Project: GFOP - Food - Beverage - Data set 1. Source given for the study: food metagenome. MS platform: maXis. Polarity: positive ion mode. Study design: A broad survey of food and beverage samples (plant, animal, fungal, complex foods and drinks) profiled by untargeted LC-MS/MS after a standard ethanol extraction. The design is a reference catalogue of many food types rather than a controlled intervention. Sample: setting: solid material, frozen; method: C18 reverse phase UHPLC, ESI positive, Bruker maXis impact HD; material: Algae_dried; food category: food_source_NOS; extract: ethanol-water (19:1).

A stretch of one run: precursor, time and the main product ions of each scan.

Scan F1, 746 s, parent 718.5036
* 117.091 | 29
* 380.247 | 57
* 389.252 | 47
* 409.268 | 81
* 409.768 | 33
* 438.289 | 100
* 438.791 | 43
* 447.293 | 61
* 467.309 | 98
* 467.811 | 41
* 496.330 | 71
* 496.832 | 36
* 505.335 | 40
* 525.351 | 56
* 525.853 | 34
* 554.372 | 40
* 563.377 | 30
* 679.461 | 34

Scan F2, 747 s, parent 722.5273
* 380.246 | 55
* 389.251 | 50
* 409.267 | 89
* 438.289 | 100
* 438.789 | 51
* 447.294 | 72
* 467.309 | 98
* 467.812 | 60
* 496.331 | 94
* 496.832 | 55
* 505.335 | 59
* 525.350 | 75
* 525.853 | 49
* 554.374 | 55
* 563.377 | 44
* 583.392 | 42
* 621.420 | 56
* 679.459 | 71

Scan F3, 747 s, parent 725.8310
* 380.246 | 1
* 389.252 | 1
* 409.267 | 1
* 438.288 | 1
* 438.789 | 1
* 447.293 | 1
* 467.308 | 1
* 467.811 | 1
* 496.330 | 1
* 496.831 | 1
* 505.335 | 1
* 525.351 | 1
* 525.853 | 1
* 554.372 | 1
* 563.377 | 1
* 621.419 | 1
* 679.461 | 1
* 725.831 | 100

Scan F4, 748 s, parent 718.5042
* 351.226 | 31
* 380.247 | 68
* 389.251 | 43
* 409.267 | 82
* 409.769 | 33
* 438.288 | 100
* 438.789 | 45
* 447.294 | 58
* 467.310 | 93
* 467.811 | 42
* 496.330 | 84
* 496.831 | 40
* 505.336 | 40
* 525.351 | 74
* 525.853 | 33
* 554.373 | 46
* 583.392 | 33
* 679.460 | 35

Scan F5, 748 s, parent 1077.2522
* 99.080 | 1
* 117.090 | 1
* 157.120 | 1
* 175.130 | 1
* 186.124 | 1
* 505.331 | 1
* 563.376 | 1
* 621.417 | 2
* 679.458 | 2
* 680.469 | 1
* 737.504 | 3
* 795.550 | 1
* 853.591 | 2
* 854.587 | 1
* 969.665 | 1
* 1074.274 | 1
* 1074.774 | 1
* 1077.252 | 100

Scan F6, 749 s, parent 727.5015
* 725.497 | 81
* 725.831 | 100

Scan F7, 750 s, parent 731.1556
* 389.252 | 6
* 447.293 | 6
* 496.324 | 4
* 505.334 | 5
* 563.376 | 4
* 621.419 | 4
* 679.458 | 7
* 706.149 | 11
* 706.484 | 9
* 706.825 | 7
* 726.163 | 9
* 726.500 | 11
* 726.830 | 11
* 727.170 | 39
* 727.503 | 100
* 727.837 | 30
* 728.170 | 10
* 731.155 | 46

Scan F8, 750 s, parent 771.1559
* 725.497 | 100
* 725.831 | 96
* 726.164 | 56
* 726.502 | 32
* 726.835 | 13
* 727.175 | 3
* 768.851 | 28
* 769.186 | 28
* 769.518 | 21

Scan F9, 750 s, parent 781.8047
* 693.506 | 4
* 725.497 | 89
* 725.831 | 100
* 726.166 | 69
* 726.500 | 32
* 726.832 | 14
* 727.172 | 5

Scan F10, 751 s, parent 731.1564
* 389.251 | 5
* 409.268 | 5
* 467.310 | 5
* 505.338 | 6
* 563.381 | 5
* 621.420 | 8
* 679.460 | 7
* 706.153 | 6
* 706.485 | 12
* 725.831 | 5
* 726.169 | 6
* 726.494 | 9
* 726.834 | 15
* 727.168 | 42
* 727.501 | 100
* 727.839 | 37
* 728.170 | 8
* 731.155 | 54

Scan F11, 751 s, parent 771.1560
* 725.498 | 90
* 725.832 | 100
* 726.165 | 66
* 726.500 | 33
* 726.838 | 10
* 727.169 | 4
* 768.852 | 21
* 769.186 | 28
* 769.517 | 19

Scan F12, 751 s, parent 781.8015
* 693.507 | 3
* 725.497 | 86
* 725.830 | 100
* 726.166 | 69
* 726.502 | 31
* 726.832 | 14
* 727.170 | 4

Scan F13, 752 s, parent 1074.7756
* 117.090 | 49
* 157.121 | 55
* 175.134 | 41
* 447.290 | 44
* 505.334 | 49
* 563.380 | 57
* 621.421 | 67
* 679.461 | 71
* 680.464 | 32
* 737.502 | 100
* 738.510 | 33
* 795.550 | 74
* 796.548 | 32
* 853.583 | 63
* 911.631 | 46
* 969.663 | 46
* 1027.710 | 34
* 1074.774 | 62

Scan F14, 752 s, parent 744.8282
* 725.498 | 89
* 725.832 | 100
* 726.167 | 60
* 726.502 | 27
* 726.835 | 10
* 727.170 | 3

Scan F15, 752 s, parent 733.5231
* 117.090 | 8
* 186.124 | 7
* 389.250 | 7
* 409.265 | 8
* 438.293 | 7
* 447.298 | 9
* 467.309 | 11
* 472.363 | 11
* 505.335 | 12
* 525.351 | 10
* 554.372 | 8
* 563.377 | 13
* 621.415 | 13
* 679.468 | 11
* 730.820 | 60
* 731.155 | 100
* 731.490 | 82
* 731.822 | 42

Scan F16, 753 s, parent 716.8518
* 117.091 | 28
* 351.225 | 33
* 380.246 | 64
* 389.251 | 43
* 409.268 | 81
* 409.769 | 36
* 438.289 | 100
* 438.790 | 47
* 447.294 | 50
* 467.309 | 91
* 467.810 | 42
* 496.330 | 86
* 496.832 | 37
* 505.335 | 32
* 525.351 | 65
* 525.853 | 33
* 554.372 | 44
* 583.394 | 32

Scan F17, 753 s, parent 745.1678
* 725.497 | 92
* 725.831 | 100
* 726.166 | 53
* 726.500 | 28
* 726.833 | 9
* 745.178 | 12

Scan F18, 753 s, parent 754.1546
* 236.151 | 9
* 478.349 | 6
* 496.363 | 29
* 497.364 | 5
* 498.384 | 17
* 525.363 | 4
* 617.511 | 19
* 618.518 | 5
* 667.491 | 7
* 725.494 | 79
* 725.830 | 100
* 726.168 | 62
* 726.499 | 31
* 726.838 | 20
* 727.165 | 4
* 727.834 | 8
* 731.154 | 6
* 735.494 | 8

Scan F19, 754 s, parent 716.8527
* 117.091 | 30
* 351.226 | 36
* 380.247 | 64
* 389.252 | 44
* 409.266 | 89
* 409.770 | 33
* 438.288 | 100
* 438.789 | 42
* 447.293 | 52
* 467.309 | 96
* 467.811 | 47
* 496.330 | 80
* 496.832 | 40
* 505.335 | 33
* 525.352 | 63
* 525.852 | 33
* 554.372 | 41
* 583.394 | 30

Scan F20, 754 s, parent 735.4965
* 389.251 | 8
* 409.268 | 11
* 438.290 | 13
* 447.293 | 12
* 467.310 | 12
* 467.813 | 11
* 472.367 | 8
* 496.328 | 13
* 496.366 | 9
* 505.340 | 10
* 554.372 | 9
* 621.421 | 8
* 731.824 | 22
* 732.157 | 13
* 732.500 | 14
* 732.578 | 43
* 733.584 | 34
* 735.497 | 100

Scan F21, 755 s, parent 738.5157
* 351.226 | 7
* 409.264 | 8
* 438.285 | 13
* 447.295 | 11
* 467.311 | 13
* 505.337 | 8
* 525.352 | 7
* 563.379 | 5
* 679.468 | 6
* 719.479 | 6
* 719.821 | 6
* 725.496 | 6
* 734.827 | 60
* 735.164 | 100
* 735.494 | 74
* 735.831 | 43
* 736.168 | 23
* 736.499 | 7

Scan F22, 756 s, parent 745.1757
* 725.496 | 92
* 725.830 | 100
* 726.166 | 54
* 726.500 | 26
* 726.833 | 10
* 727.170 | 3
* 745.178 | 40

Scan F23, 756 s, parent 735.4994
* 117.091 | 10
* 380.244 | 12
* 409.268 | 21
* 438.290 | 17
* 438.788 | 11
* 447.293 | 12
* 467.306 | 19
* 496.327 | 24
* 505.334 | 10
* 525.358 | 11
* 554.370 | 10
* 563.378 | 11
* 621.416 | 12
* 679.455 | 10
* 732.161 | 11
* 732.579 | 49
* 733.581 | 32
* 735.499 | 100

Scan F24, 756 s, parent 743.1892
* 467.309 | 3
* 525.351 | 4
* 725.496 | 100
* 725.831 | 98
* 726.165 | 46
* 726.498 | 16

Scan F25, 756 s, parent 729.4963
* 725.496 | 9
* 725.831 | 100
* 726.166 | 92
* 726.500 | 53
* 726.835 | 21
* 727.169 | 7

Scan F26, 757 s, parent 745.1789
* 725.497 | 95
* 725.831 | 100
* 726.167 | 63
* 726.498 | 26
* 726.836 | 11
* 727.169 | 3
* 745.178 | 91

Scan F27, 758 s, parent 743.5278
* 380.244 | 4
* 409.267 | 3
* 438.287 | 5
* 447.295 | 4
* 467.312 | 5
* 496.329 | 4
* 496.828 | 4
* 505.336 | 3
* 525.348 | 3
* 583.392 | 4
* 679.464 | 4
* 725.497 | 100
* 725.830 | 94
* 726.166 | 52
* 726.498 | 21
* 726.833 | 4

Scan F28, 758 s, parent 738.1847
* 351.225 | 11
* 380.249 | 11
* 389.252 | 12
* 409.264 | 19
* 438.286 | 19
* 447.292 | 12
* 467.309 | 20
* 496.329 | 11
* 496.828 | 15
* 505.335 | 16
* 525.349 | 13
* 554.370 | 15
* 621.421 | 10
* 734.827 | 79
* 735.162 | 100
* 735.497 | 83
* 735.831 | 38
* 736.162 | 17

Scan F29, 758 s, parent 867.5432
* 533.255 | 28
* 534.262 | 11
* 535.262 | 4
* 592.269 | 31
* 593.277 | 84
* 594.276 | 29
* 595.279 | 7
* 725.499 | 26
* 725.831 | 33
* 726.164 | 23
* 726.501 | 8
* 726.834 | 6
* 744.844 | 3
* 865.503 | 7
* 867.544 | 100

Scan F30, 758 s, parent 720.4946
* 380.246 | 54
* 389.251 | 45
* 409.267 | 79
* 409.768 | 31
* 438.288 | 100
* 438.792 | 41
* 447.294 | 55
* 467.309 | 98
* 467.811 | 46
* 496.330 | 85
* 496.832 | 42
* 505.335 | 39
* 525.351 | 64
* 525.852 | 37
* 554.371 | 49
* 583.393 | 32
* 621.418 | 30
* 679.462 | 39

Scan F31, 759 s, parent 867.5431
* 533.257 | 21
* 534.257 | 11
* 592.273 | 26
* 593.274 | 76
* 594.281 | 27
* 595.287 | 5
* 596.281 | 4
* 725.493 | 28
* 725.830 | 47
* 726.161 | 24
* 726.488 | 8
* 726.833 | 5
* 744.841 | 5
* 745.179 | 5
* 745.513 | 5
* 865.505 | 10
* 867.544 | 100

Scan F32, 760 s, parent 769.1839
* 725.495 | 100
* 725.831 | 97
* 726.164 | 81
* 726.499 | 39
* 726.837 | 12
* 727.171 | 4
* 744.170 | 3
* 744.844 | 49
* 745.179 | 57
* 745.513 | 42
* 745.847 | 20
* 746.182 | 7
* 769.190 | 18

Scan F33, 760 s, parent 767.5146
* 725.497 | 95
* 725.831 | 100
* 726.169 | 54
* 726.496 | 24
* 726.834 | 14
* 744.165 | 3
* 744.842 | 61
* 745.181 | 71
* 745.513 | 58
* 745.850 | 26
* 746.187 | 12
* 746.520 | 5

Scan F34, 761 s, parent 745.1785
* 380.245 | 2
* 389.250 | 1
* 409.266 | 2
* 438.287 | 3
* 447.292 | 2
* 467.309 | 2
* 467.813 | 1
* 496.330 | 2
* 525.354 | 2
* 554.370 | 1
* 563.378 | 1
* 725.497 | 17
* 725.831 | 17
* 726.166 | 11
* 726.500 | 5
* 726.834 | 2
* 737.503 | 2
* 745.178 | 100

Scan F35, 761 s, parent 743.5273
* 380.245 | 13
* 389.252 | 16
* 409.268 | 25
* 438.289 | 32
* 438.789 | 13
* 447.295 | 17
* 467.309 | 30
* 496.332 | 22
* 505.336 | 15
* 525.351 | 18
* 554.372 | 14
* 621.422 | 16
* 679.458 | 16
* 725.497 | 100
* 725.831 | 91
* 726.164 | 61
* 726.499 | 21
* 737.506 | 17

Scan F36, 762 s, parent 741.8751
* 380.246 | 59
* 389.251 | 45
* 409.267 | 79
* 409.770 | 40
* 438.288 | 100
* 438.790 | 66
* 447.294 | 66
* 467.309 | 96
* 467.812 | 38
* 496.329 | 79
* 496.832 | 53
* 505.335 | 38
* 525.348 | 64
* 525.850 | 45
* 554.375 | 51
* 621.418 | 38
* 679.461 | 54
* 737.505 | 57

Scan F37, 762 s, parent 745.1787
* 380.247 | 2
* 409.267 | 2
* 438.289 | 3
* 447.292 | 1
* 467.310 | 3
* 467.810 | 2
* 496.329 | 3
* 505.337 | 2
* 525.351 | 2
* 554.373 | 2
* 621.420 | 2
* 679.461 | 2
* 725.498 | 7
* 725.832 | 7
* 726.165 | 4
* 726.499 | 2
* 737.503 | 2
* 745.179 | 100

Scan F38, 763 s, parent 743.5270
* 380.246 | 32
* 389.252 | 28
* 409.267 | 45
* 438.288 | 47
* 447.294 | 33
* 467.310 | 60
* 467.811 | 29
* 496.330 | 50
* 496.830 | 31
* 525.349 | 43
* 525.850 | 33
* 554.375 | 29
* 621.420 | 29
* 679.460 | 28
* 725.498 | 100
* 725.830 | 92
* 726.167 | 51
* 737.503 | 39

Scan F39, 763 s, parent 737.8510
* 380.247 | 78
* 389.254 | 54
* 409.266 | 100
* 438.288 | 89
* 447.294 | 64
* 467.309 | 99
* 467.811 | 52
* 496.331 | 98
* 496.831 | 52
* 505.336 | 51
* 525.351 | 70
* 525.853 | 48
* 554.374 | 65
* 583.398 | 51
* 679.463 | 43
* 734.828 | 62
* 735.166 | 59
* 735.497 | 46

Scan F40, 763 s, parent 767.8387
* 725.498 | 22
* 725.828 | 20
* 726.167 | 15
* 726.505 | 5
* 726.840 | 5
* 744.843 | 91
* 745.179 | 100
* 745.513 | 62
* 745.849 | 28
* 746.179 | 13
* 746.516 | 6

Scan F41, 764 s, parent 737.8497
* 351.227 | 38
* 380.246 | 66
* 389.250 | 47
* 409.266 | 88
* 409.770 | 37
* 438.289 | 100
* 438.792 | 41
* 447.292 | 46
* 467.309 | 85
* 467.812 | 40
* 496.330 | 82
* 496.832 | 44
* 505.336 | 41
* 525.352 | 68
* 525.853 | 32
* 554.372 | 59
* 583.391 | 40
* 679.459 | 31

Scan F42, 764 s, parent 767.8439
* 725.498 | 13
* 725.832 | 14
* 726.163 | 13
* 744.845 | 93
* 745.179 | 100
* 745.513 | 68
* 745.848 | 32
* 746.178 | 14
* 746.503 | 5

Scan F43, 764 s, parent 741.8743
* 380.247 | 69
* 389.252 | 51
* 409.268 | 90
* 409.770 | 48
* 438.288 | 100
* 438.792 | 49
* 447.294 | 64
* 467.308 | 99
* 467.811 | 59
* 496.330 | 89
* 496.832 | 57
* 505.335 | 48
* 525.352 | 73
* 525.852 | 50
* 554.372 | 63
* 554.874 | 45
* 679.462 | 50
* 737.502 | 59

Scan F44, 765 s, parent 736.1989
* 351.226 | 32
* 380.248 | 58
* 389.253 | 36
* 409.268 | 83
* 409.769 | 36
* 438.289 | 95
* 438.791 | 35
* 447.295 | 45
* 467.311 | 100
* 467.809 | 42
* 496.331 | 84
* 496.833 | 43
* 505.336 | 33
* 525.353 | 66
* 525.854 | 41
* 554.371 | 53
* 583.396 | 36
* 733.580 | 34

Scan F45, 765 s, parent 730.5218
* 117.093 | 5
* 175.135 | 3
* 447.295 | 4
* 472.362 | 4
* 474.376 | 3
* 505.334 | 4
* 563.375 | 3
* 726.163 | 5
* 726.501 | 24
* 726.835 | 100
* 727.170 | 51
* 727.504 | 19
* 727.835 | 5

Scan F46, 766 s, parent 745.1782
* 380.246 | 1
* 389.251 | 1
* 409.267 | 2
* 438.288 | 2
* 447.292 | 1
* 467.309 | 2
* 467.812 | 1
* 496.329 | 2
* 505.335 | 1
* 525.352 | 2
* 525.852 | 1
* 554.374 | 1
* 621.419 | 1
* 679.461 | 1
* 725.494 | 1
* 725.831 | 1
* 737.501 | 2
* 745.178 | 100

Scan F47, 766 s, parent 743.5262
* 380.246 | 49
* 389.251 | 40
* 409.267 | 68
* 409.767 | 38
* 438.288 | 77
* 438.790 | 42
* 447.294 | 52
* 467.309 | 100
* 467.809 | 53
* 496.330 | 75
* 496.831 | 50
* 505.335 | 43
* 525.351 | 66
* 525.854 | 39
* 554.370 | 50
* 621.418 | 45
* 679.459 | 56
* 737.502 | 62

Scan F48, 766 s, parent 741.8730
* 380.246 | 49
* 389.252 | 42
* 409.266 | 78
* 409.769 | 39
* 438.288 | 89
* 438.789 | 60
* 447.293 | 59
* 467.309 | 100
* 467.810 | 57
* 496.330 | 84
* 496.830 | 47
* 505.335 | 47
* 525.351 | 67
* 525.853 | 43
* 554.372 | 56
* 583.393 | 49
* 679.460 | 53
* 737.503 | 66

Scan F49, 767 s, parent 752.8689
* 389.252 | 13
* 447.280 | 11
* 496.363 | 49
* 498.380 | 21
* 667.496 | 15
* 679.456 | 14
* 725.494 | 17
* 725.824 | 12
* 726.164 | 13
* 726.500 | 43
* 726.835 | 12
* 737.494 | 14
* 749.502 | 12
* 749.831 | 20
* 750.164 | 76
* 750.504 | 100
* 750.837 | 99
* 751.172 | 31

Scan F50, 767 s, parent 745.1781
* 380.246 | 1
* 389.251 | 1
* 409.267 | 1
* 438.288 | 2
* 438.790 | 1
* 447.293 | 1
* 467.309 | 2
* 467.811 | 1
* 496.330 | 2
* 496.832 | 1
* 505.335 | 1
* 525.351 | 1
* 525.853 | 1
* 554.372 | 1
* 621.419 | 1
* 679.462 | 1
* 737.502 | 1
* 745.178 | 100

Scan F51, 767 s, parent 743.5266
* 380.246 | 69
* 389.251 | 48
* 409.267 | 91
* 438.288 | 96
* 438.791 | 42
* 447.293 | 62
* 467.308 | 100
* 467.811 | 55
* 496.330 | 100
* 496.832 | 51
* 505.333 | 46
* 525.351 | 78
* 525.852 | 43
* 554.373 | 60
* 563.378 | 45
* 621.419 | 52
* 679.461 | 63
* 737.503 | 76

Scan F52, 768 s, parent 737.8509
* 351.225 | 32
* 380.246 | 47
* 389.251 | 39
* 409.267 | 87
* 409.769 | 30
* 438.288 | 93
* 438.789 | 36
* 447.293 | 45
* 467.310 | 100
* 467.810 | 40
* 496.330 | 89
* 496.832 | 36
* 505.335 | 39
* 525.349 | 68
* 525.852 | 30
* 554.370 | 41
* 583.393 | 31
* 621.419 | 29

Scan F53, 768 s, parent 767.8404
* 744.843 | 85
* 745.179 | 100
* 745.513 | 63
* 745.846 | 32
* 746.183 | 14
* 746.519 | 5
* 764.184 | 3

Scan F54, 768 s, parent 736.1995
* 175.132 | 26
* 351.224 | 30
* 380.245 | 53
* 389.252 | 34
* 409.267 | 83
* 409.769 | 41
* 438.288 | 100
* 438.791 | 43
* 447.294 | 49
* 467.308 | 85
* 467.810 | 39
* 496.329 | 82
* 496.830 | 40
* 505.335 | 31
* 525.351 | 64
* 525.852 | 27
* 554.373 | 46
* 583.396 | 30

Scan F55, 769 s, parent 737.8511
* 117.091 | 33
* 351.224 | 34
* 380.246 | 58
* 389.252 | 43
* 409.267 | 91
* 409.769 | 36
* 438.288 | 100
* 438.789 | 41
* 447.293 | 48
* 467.309 | 91
* 467.811 | 41
* 496.330 | 83
* 496.832 | 38
* 505.336 | 37
* 525.351 | 67
* 525.854 | 32
* 554.373 | 47
* 583.393 | 31

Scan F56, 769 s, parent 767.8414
* 744.844 | 83
* 745.178 | 100
* 745.514 | 62
* 745.848 | 31
* 746.183 | 14
* 746.515 | 5

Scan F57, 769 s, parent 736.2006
* 117.091 | 31
* 351.225 | 30
* 380.245 | 54
* 389.252 | 40
* 409.268 | 83
* 409.769 | 37
* 438.288 | 93
* 438.790 | 46
* 447.294 | 48
* 467.308 | 100
* 467.810 | 45
* 496.330 | 86
* 496.833 | 39
* 505.335 | 28
* 525.351 | 64
* 525.853 | 33
* 554.372 | 44
* 583.392 | 31

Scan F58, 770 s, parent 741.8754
* 380.246 | 55
* 389.251 | 43
* 409.268 | 80
* 438.289 | 91
* 438.791 | 46
* 447.294 | 58
* 467.310 | 100
* 467.812 | 57
* 496.331 | 94
* 496.832 | 54
* 505.335 | 42
* 525.352 | 67
* 525.853 | 53
* 554.372 | 60
* 583.392 | 42
* 621.420 | 47
* 679.463 | 52
* 737.504 | 70

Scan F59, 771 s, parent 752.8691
* 117.090 | 11
* 389.253 | 9
* 438.289 | 7
* 447.292 | 10
* 467.311 | 5
* 467.811 | 7
* 496.358 | 20
* 498.376 | 9
* 505.335 | 8
* 563.383 | 7
* 679.463 | 9
* 726.505 | 8
* 737.504 | 11
* 749.845 | 8
* 750.169 | 54
* 750.505 | 100
* 750.836 | 66
* 751.172 | 40

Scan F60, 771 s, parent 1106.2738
* 99.078 | 1
* 186.126 | 1
* 447.295 | 1
* 505.338 | 1
* 563.375 | 2
* 621.425 | 1
* 679.463 | 2
* 737.503 | 2
* 795.546 | 2
* 796.549 | 1
* 853.588 | 2
* 854.596 | 1
* 911.626 | 1
* 969.672 | 2
* 1027.720 | 1
* 1103.290 | 1
* 1103.797 | 2
* 1106.274 | 100

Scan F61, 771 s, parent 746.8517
* 744.844 | 80
* 745.179 | 100

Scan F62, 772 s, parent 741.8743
* 380.246 | 50
* 409.268 | 82
* 438.289 | 89
* 438.791 | 43
* 447.295 | 51
* 467.309 | 100
* 467.811 | 53
* 496.331 | 84
* 496.833 | 50
* 505.337 | 47
* 525.351 | 75
* 525.854 | 44
* 554.373 | 59
* 554.874 | 41
* 583.393 | 48
* 621.420 | 47
* 679.462 | 51
* 737.503 | 68

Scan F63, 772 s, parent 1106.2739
* 175.133 | 1
* 186.123 | 1
* 206.140 | 1
* 389.251 | 1
* 447.296 | 1
* 505.334 | 1
* 621.421 | 1
* 679.466 | 1
* 737.502 | 2
* 795.544 | 2
* 796.557 | 1
* 853.580 | 2
* 854.596 | 1
* 911.632 | 2
* 969.677 | 1
* 1103.792 | 1
* 1104.298 | 1
* 1106.274 | 100

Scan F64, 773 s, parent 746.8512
* 744.844 | 80
* 745.179 | 100

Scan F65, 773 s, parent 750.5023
* 175.130 | 4
* 389.249 | 6
* 505.335 | 6
* 525.363 | 5
* 621.421 | 4
* 679.463 | 6
* 725.501 | 6
* 725.828 | 8
* 726.160 | 7
* 737.503 | 6
* 745.512 | 7
* 745.846 | 11
* 746.183 | 17
* 746.517 | 42
* 746.850 | 100
* 747.183 | 37
* 747.511 | 10
* 750.505 | 57

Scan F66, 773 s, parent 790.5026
* 744.844 | 100
* 745.179 | 94
* 745.511 | 55
* 745.846 | 30
* 746.183 | 12
* 746.524 | 4
* 788.198 | 21
* 788.531 | 35
* 788.867 | 26

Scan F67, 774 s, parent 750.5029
* 115.075 | 4
* 389.251 | 4
* 438.293 | 5
* 447.286 | 4
* 505.330 | 5
* 563.374 | 4
* 621.427 | 5
* 679.459 | 4
* 725.831 | 5
* 737.500 | 4
* 745.513 | 6
* 745.844 | 9
* 746.179 | 14
* 746.515 | 47
* 746.851 | 100
* 747.184 | 38
* 747.521 | 10
* 750.503 | 54

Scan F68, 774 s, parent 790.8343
* 744.844 | 93
* 745.177 | 100
* 745.513 | 56
* 745.846 | 29
* 746.178 | 12
* 788.196 | 20
* 788.529 | 22
* 788.868 | 15
* 789.198 | 8

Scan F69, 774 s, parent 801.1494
* 744.844 | 80
* 745.179 | 100
* 745.513 | 63
* 745.847 | 34
* 746.182 | 12
* 746.515 | 5

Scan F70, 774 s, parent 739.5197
* 380.246 | 54
* 389.251 | 37
* 409.267 | 75
* 409.769 | 36
* 438.288 | 96
* 438.790 | 40
* 447.293 | 46
* 467.309 | 100
* 467.810 | 50
* 496.330 | 85
* 496.831 | 43
* 505.336 | 34
* 525.351 | 66
* 525.852 | 37
* 554.371 | 54
* 583.392 | 39
* 679.460 | 33
* 737.502 | 38

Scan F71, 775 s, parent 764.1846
* 744.843 | 93
* 745.178 | 100
* 745.513 | 66
* 745.846 | 27
* 746.184 | 11
* 760.604 | 3
* 764.188 | 13

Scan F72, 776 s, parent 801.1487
* 744.843 | 100
* 745.178 | 94
* 745.512 | 69
* 745.847 | 35
* 746.183 | 12
* 746.514 | 6

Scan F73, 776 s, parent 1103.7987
* 117.091 | 70
* 157.126 | 51
* 186.125 | 54
* 505.336 | 48
* 563.376 | 71
* 621.418 | 91
* 679.466 | 71
* 737.509 | 100
* 745.182 | 44
* 795.543 | 90
* 796.545 | 53
* 853.587 | 80
* 854.585 | 74
* 911.622 | 80
* 912.634 | 44
* 969.664 | 54
* 1027.708 | 44
* 1103.794 | 58

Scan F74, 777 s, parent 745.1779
* 380.246 | 1
* 389.252 | 1
* 409.268 | 1
* 438.287 | 1
* 438.790 | 1
* 447.293 | 1
* 467.309 | 2
* 467.810 | 1
* 496.329 | 1
* 496.832 | 1
* 505.334 | 1
* 525.350 | 1
* 554.371 | 1
* 583.391 | 1
* 621.419 | 1
* 679.460 | 1
* 737.502 | 1
* 745.178 | 100
